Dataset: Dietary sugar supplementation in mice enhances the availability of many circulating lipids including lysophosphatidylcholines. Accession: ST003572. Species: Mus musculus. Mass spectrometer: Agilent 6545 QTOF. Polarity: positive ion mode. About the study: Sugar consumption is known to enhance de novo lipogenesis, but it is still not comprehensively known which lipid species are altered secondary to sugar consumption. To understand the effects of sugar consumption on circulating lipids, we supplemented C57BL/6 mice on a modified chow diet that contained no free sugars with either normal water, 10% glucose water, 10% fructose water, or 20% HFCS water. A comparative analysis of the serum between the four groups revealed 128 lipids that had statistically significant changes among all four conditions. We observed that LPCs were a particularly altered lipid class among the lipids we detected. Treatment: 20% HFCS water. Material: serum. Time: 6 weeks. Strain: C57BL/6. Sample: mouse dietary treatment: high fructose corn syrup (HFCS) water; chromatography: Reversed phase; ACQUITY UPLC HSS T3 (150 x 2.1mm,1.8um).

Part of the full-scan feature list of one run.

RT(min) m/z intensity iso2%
13.28 642.4 3.2e3 10
13.46 506.4 2.7e3 -
13.58 441.3 2.7e3 -
14.19 801.6 1.4e4 11
14.19 822.5 8.5e3 19
14.43 701.6 5.6e3 10
14.57 805.6 4.2e3 8
14.60 804.6 9.2e3 -
14.63 854.6 2.6e3 17
14.65 805.6 2.9e3 -
14.81 340.4 7.9e4 2
14.81 679.7 1.0e4 11
14.84 366.4 2.0e4 4
14.84 705.7 3.3e3 14
14.89 568.5 3.4e3 12
14.94 429.4 5.7e3 7
14.96 780.6 6.8e3 14
14.96 830.6 3.6e3 -
14.96 522.5 3.3e3 -
14.96 689.6 2.4e3 -
14.96 536.5 2.4e3 -
14.96 740.5 2.6e3 13
15.18 366.4 4.1e3 -
15.19 756.6 1.3e4 -
15.27 780.6 8.3e4 8
15.27 802.5 1.2e4 12
15.29 806.6 1.4e4 19
15.52 782.6 8.7e3 13
15.67 704.6 3.8e3 -
15.69 756.6 5.5e3 -
15.73 725.6 2.5e4 8
15.74 703.6 1.3e5 6
15.80 806.6 2.2e6 14
15.80 1612.1 5.3e4 -
15.80 1634.1 6.0e3 -
15.80 1636.1 3.6e3 -
15.83 1635.1 8.1e3 -
15.83 1231.3 3.1e3 -
15.84 1232.3 3.8e3 -
15.85 1231.8 4.6e3 -
15.86 828.6 1.0e5 9
15.86 829.1 4.8e3 -
15.86 844.5 4.3e3 21
15.86 896.5 3.9e3 16
15.86 1004.5 2.7e3 16
15.87 806.6 1.7e6 -
15.91 832.6 1.6e5 -
15.98 832.6 3.3e5 9
15.98 854.6 4.1e4 9
15.98 870.5 3.0e3 -
16.00 922.6 2.4e3 -
16.05 754.5 3.3e3 -
16.07 628.5 4.7e3 -
16.08 832.6 1.8e5 -
16.08 729.6 7.3e3 10
16.09 783.6 3.6e5 -
16.09 732.6 9.5e4 7
16.09 909.5 1.6e4 12
16.11 974.7 3.0e3 18
16.12 782.6 1.8e6 -
16.12 786.6 3.2e3 -
16.12 904.6 9.7e4 10
16.12 627.5 7.4e4 7
16.12 887.6 4.8e4 10
16.15 782.6 2.4e6 12
16.17 764.5 5.1e3 14
16.17 1564.1 5.9e4 -
16.19 804.6 5.5e4 -
16.21 832.6 1.5e4 -
16.22 805.1 2.6e3 -
16.24 820.5 2.7e3 26
16.25 872.5 2.6e3 15
16.28 830.6 1.8e4 -
16.29 809.6 1.5e5 -
16.32 758.6 1.4e6 -
16.32 808.6 3.2e5 10
16.32 761.6 1.8e4 -
16.36 1566.2 8.6e3 -
16.36 1540.1 5.5e3 -
16.37 758.6 2.1e6 11
16.37 1516.1 4.8e4 -
16.37 700.6 6.2e3 10
16.37 184.1 2.5e3 -
16.37 1159.8 3.5e3 -
16.39 1538.1 6.2e3 -
16.39 1159.3 2.8e3 21
16.39 770.1 2.3e3 -
16.42 781.1 3.5e3 -
16.45 796.5 3.2e3 -
16.46 848.5 3.4e3 -
16.50 784.6 3.5e5 -
16.52 874.6 2.6e3 16
16.52 1542.1 2.4e3 -
16.54 786.6 1.2e5 -
16.55 740.5 8.3e3 13
16.56 820.6 1.0e4 18
16.56 822.5 5.9e3 23
16.56 790.6 4.6e3 -
16.56 1185.9 2.5e3 -
16.57 780.6 1.1e5 -
16.57 761.6 7.8e3 6
16.58 784.6 1.3e6 11
16.58 806.6 2.8e5 -
16.58 804.6 1.0e4 -
16.58 889.6 7.6e3 18
16.58 282.3 6.2e3 -
16.58 684.6 3.0e3 -
16.59 782.6 8.9e4 -
16.59 651.6 1.8e4 8
16.60 597.5 1.5e4 7
16.60 748.6 3.0e3 19
16.61 369.4 2.2e4 -
16.61 911.6 2.0e4 12
16.61 629.6 1.5e4 9
16.61 906.6 1.3e4 12
16.61 889.6 8.3e3 16
16.61 816.6 5.4e3 -
16.61 368.4 9.5e3 4
16.62 677.6 6.4e3 10
16.62 828.6 3.1e3 -
16.63 808.6 5.2e5 10
16.63 834.6 1.1e4 24
16.64 796.6 6.2e3 -
16.65 830.6 8.5e4 14
16.66 792.6 5.3e4 9
16.66 766.5 1.2e4 -
16.66 814.6 7.0e3 -
16.66 818.6 2.5e3 -
16.67 429.4 8.2e3 7
16.71 746.6 5.5e3 -
16.71 1568.2 2.4e3 -
16.75 874.6 4.1e3 -
16.75 807.1 2.4e3 -
16.78 819.6 4.3e3 -
16.80 818.6 8.6e3 -
16.82 766.6 5.2e3 -
16.83 770.5 4.5e3 -
16.84 748.5 1.4e4 9
16.84 832.6 8.0e3 -
16.85 796.6 5.7e3 -
16.86 833.6 4.8e3 -
16.88 810.6 6.4e4 9
16.89 832.6 1.1e4 -
16.97 774.5 4.0e3 -
16.99 629.6 8.4e3 10
16.99 911.6 5.8e3 14
16.99 906.6 5.2e3 15
16.99 889.6 3.6e3 15
17.03 283.3 3.6e3 -
17.04 750.5 4.6e3 14
17.05 832.6 3.5e3 -
17.05 282.3 2.6e4 7
17.05 429.4 3.0e3 -
17.05 338.3 2.6e3 -
17.06 768.6 5.8e4 8
17.06 772.6 4.1e4 8
17.06 256.3 4.6e3 -
17.06 1194.8 3.9e3 28
17.06 280.3 3.1e3 -
17.06 790.6 2.5e3 -
17.06 742.6 2.4e3 -
17.08 732.6 4.5e3 -
17.09 834.6 1.7e6 -
17.10 784.6 1.6e5 8
17.10 856.6 1.0e5 10
17.10 872.6 3.4e3 -
17.11 857.1 2.7e3 -
17.11 798.6 2.6e3 21
17.12 834.6 2.1e6 15
17.12 1668.2 1.0e4 -
17.13 794.6 5.0e4 10
17.14 731.6 3.6e4 8
17.19 860.6 7.8e3 15
17.19 753.6 2.5e3 -
17.19 734.6 6.3e4 7
17.21 724.5 4.2e3 11
17.21 924.6 3.3e3 18
17.24 756.6 4.6e3 -
17.27 761.6 2.1e5 -
17.27 744.6 2.5e3 15
17.30 850.6 4.0e3 14
17.32 762.6 1.9e5 -
17.34 782.6 9.5e4 -
17.34 1162.9 5.8e3 6
17.34 783.1 4.5e3 -
17.34 771.6 3.4e3 -
17.35 1520.2 5.0e4 -
17.35 1162.4 3.8e3 24
17.35 798.5 3.3e3 10
17.35 772.1 3.0e3 -
17.36 760.6 2.2e6 11
17.36 1542.1 1.0e4 -
17.36 184.1 2.4e3 -
17.42 810.6 1.0e6 -
17.43 1592.2 2.9e3 -
17.43 1570.2 1.7e4 -
17.45 792.6 2.5e3 -
17.47 810.6 1.6e6 13
17.47 1620.2 1.6e4 -
17.49 832.6 4.9e4 -
17.49 1597.2 3.8e3 -
17.53 836.6 3.2e4 10
17.53 1482.9 4.9e3 -
17.53 1504.9 2.5e3 -
17.54 445.4 4.4e3 -
17.55 788.6 2.3e4 -
17.58 1456.9 2.6e3 -
17.58 788.6 8.0e4 -
17.63 788.6 1.8e5 -
17.66 786.6 1.8e6 12
17.66 1572.2 2.6e4 -
17.66 728.6 6.2e3 13
17.67 1594.2 5.4e3 -
17.67 1201.9 4.5e3 10
17.68 798.1 2.7e3 -
17.68 808.6 9.0e4 -
17.68 1201.4 2.7e3 -
17.68 797.6 2.4e3 -
17.73 809.1 4.5e3 -
17.75 824.6 3.6e3 19
17.77 768.6 5.1e3 -
17.77 876.6 4.6e3 -
17.84 893.6 3.6e3 -
17.85 605.3 9.1e4 4
17.90 820.6 2.6e3 -
17.93 820.6 3.3e3 -
17.94 788.6 4.8e3 -
17.96 812.6 3.3e5 -
17.96 850.6 3.0e3 -
17.97 902.6 4.7e3 15
17.97 834.6 5.9e4 18
17.97 774.6 4.1e3 -
17.97 919.6 2.7e3 16
18.00 835.1 3.0e3 -
18.00 764.6 2.5e3 -
18.05 776.6 1.6e4 11
18.06 798.5 5.7e3 -
18.16 746.6 4.8e3 13
18.23 778.6 8.3e3 14
18.26 800.6 3.8e3 -
18.28 800.6 3.4e3 16
18.35 624.6 6.9e3 10
18.35 537.5 5.0e3 10
18.35 638.7 3.1e3 11
18.40 752.6 5.7e3 -
18.40 774.5 3.0e3 -
18.41 785.7 2.4e3 17
18.42 788.6 9.1e3 -
18.42 762.6 6.0e3 -
18.45 788.6 4.5e4 -
18.45 763.6 2.6e3 -
18.50 788.6 2.6e5 -
18.52 878.6 4.9e3 17
18.52 895.6 3.1e3 -
18.55 826.6 3.2e3 22
18.55 811.1 3.1e3 -
18.56 788.6 3.6e5 10
18.56 810.6 6.8e4 12
18.56 811.6 2.7e4 7
18.57 833.7 4.3e3 18
18.59 754.6 3.5e3 13
18.65 814.6 6.1e3 13
18.78 753.6 2.4e3 -
18.80 756.6 2.6e3 18
18.84 750.6 8.1e5 12
18.85 764.6 4.6e5 11
18.85 663.5 2.4e5 7
18.85 680.5 5.3e4 7
18.85 778.6 3.7e4 11
18.85 1347.9 1.4e4 -
18.85 1342.9 1.1e4 -
18.85 707.5 9.9e3 11
18.85 736.5 7.5e3 14
18.86 685.4 4.2e4 8
18.87 701.4 4.1e3 -
18.94 788.6 4.7e3 -
18.95 588.5 2.8e3 -
18.96 830.6 2.4e3 24
19.13 804.6 5.1e3 -
19.13 714.6 2.7e3 -
19.14 641.5 5.1e3 9
19.14 826.6 2.4e3 16
19.15 512.4 8.9e3 7
19.27 714.6 2.9e3 12
19.31 806.6 3.9e3 17
19.36 813.7 5.7e3 -
19.41 835.7 1.7e4 -
19.42 813.7 5.1e4 -
19.44 813.7 5.6e4 10
19.44 835.7 2.5e4 -
19.48 787.7 4.3e3 -
19.49 565.6 4.0e3 -
19.49 666.7 3.0e3 -
19.50 652.7 6.3e3 10
19.58 445.4 2.8e3 -
19.61 782.6 2.8e3 17
19.72 834.7 3.9e3 -
19.74 832.7 4.7e4 10
19.74 806.6 6.9e3 -
19.75 810.7 1.5e4 12
19.78 784.7 7.4e3 14
19.81 806.7 1.9e4 11
19.81 445.4 2.4e3 -
19.84 617.5 5.2e3 10
19.91 643.5 1.1e4 8
19.91 638.6 5.9e3 -
20.00 167.1 2.5e3 -
20.01 548.5 5.8e5 5
20.01 475.4 9.2e4 4
20.01 419.4 3.3e4 4
20.01 553.5 2.1e4 7
20.01 569.4 1.5e4 13
20.01 531.5 7.0e3 7
20.01 219.2 4.4e3 -
20.01 402.4 4.0e3 -
20.01 163.1 8.6e3 -
20.20 820.7 5.5e3 -
20.24 820.7 8.5e3 13
20.24 798.7 2.5e3 21
20.40 529.5 9.0e3 9
20.65 834.7 1.2e4 13
20.65 812.7 4.0e3 16
20.76 758.2 3.4e3 -
20.77 759.2 2.6e3 -
20.83 670.6 1.7e4 10
20.83 648.6 1.0e4 9
20.83 735.7 6.3e3 14
20.83 630.6 3.9e3 13
20.83 749.8 2.5e3 17
20.86 644.6 3.9e3 12
20.87 622.6 2.4e3 -
21.12 792.6 1.4e4 13
21.12 806.6 7.2e3 18
21.22 727.6 2.8e3 -
21.26 658.6 3.8e3 -
21.30 766.7 3.1e3 -
21.32 703.6 2.7e3 24
21.33 766.7 3.8e3 -
21.37 647.5 4.4e4 8
21.49 832.2 8.1e3 -
21.63 672.6 8.2e3 10
21.63 737.8 2.8e3 19
21.64 650.6 4.7e3 16
21.89 735.6 2.9e3 18
22.06 711.6 5.9e3 15
22.06 906.3 4.3e3 -
22.30 735.6 3.1e3 14
22.31 882.7 2.4e3 -
22.33 812.7 7.8e3 20
22.33 817.6 6.8e3 18
22.34 774.7 3.8e3 18
22.49 992.8 2.8e3 -
22.51 750.7 1.1e4 13
22.53 764.7 4.7e3 16
22.56 942.8 5.7e3 20
22.58 947.7 3.7e3 24
22.73 968.8 1.7e4 22
22.73 973.7 8.3e3 21
22.73 1038.9 3.7e3 29
22.76 923.7 3.0e3 -
22.77 918.8 4.8e3 -
22.79 752.7 2.6e3 22
22.87 999.7 6.6e3 23
22.88 994.8 2.1e4 22
22.89 1064.9 3.7e3 25
22.89 1014.9 3.0e3 -
22.89 950.7 2.7e3 -
22.90 944.8 1.3e4 20
22.92 949.7 4.4e3 -
22.96 868.7 3.0e3 -
23.01 899.7 5.3e3 -
23.01 965.8 3.6e3 -
23.04 844.7 3.8e3 -
23.05 970.8 2.1e4 19
23.05 975.7 4.9e3 28
23.06 1040.9 3.5e3 30
23.09 894.8 1.9e4 -
23.10 964.8 5.4e3 -
23.12 870.8 7.1e3 -
23.14 990.9 1.9e4 19
23.14 925.7 1.5e4 19
23.15 920.8 9.8e4 15
23.15 1004.9 5.6e3 24
23.18 946.8 4.1e4 20
23.19 1016.9 7.3e3 23
23.20 951.7 7.6e3 19
23.22 952.8 3.5e3 28
23.25 940.8 2.7e3 -
23.28 738.6 2.5e3 -
23.31 820.7 1.3e4 -
23.33 820.7 2.0e4 12
23.33 901.7 8.4e3 -
23.33 890.8 7.0e3 21
23.33 825.7 2.7e3 16
23.33 904.8 2.4e3 22
23.36 896.8 9.4e4 -
23.36 966.9 1.6e4 -
23.36 980.9 4.7e3 -
23.36 972.8 1.5e4 22
23.36 930.8 7.8e3 18
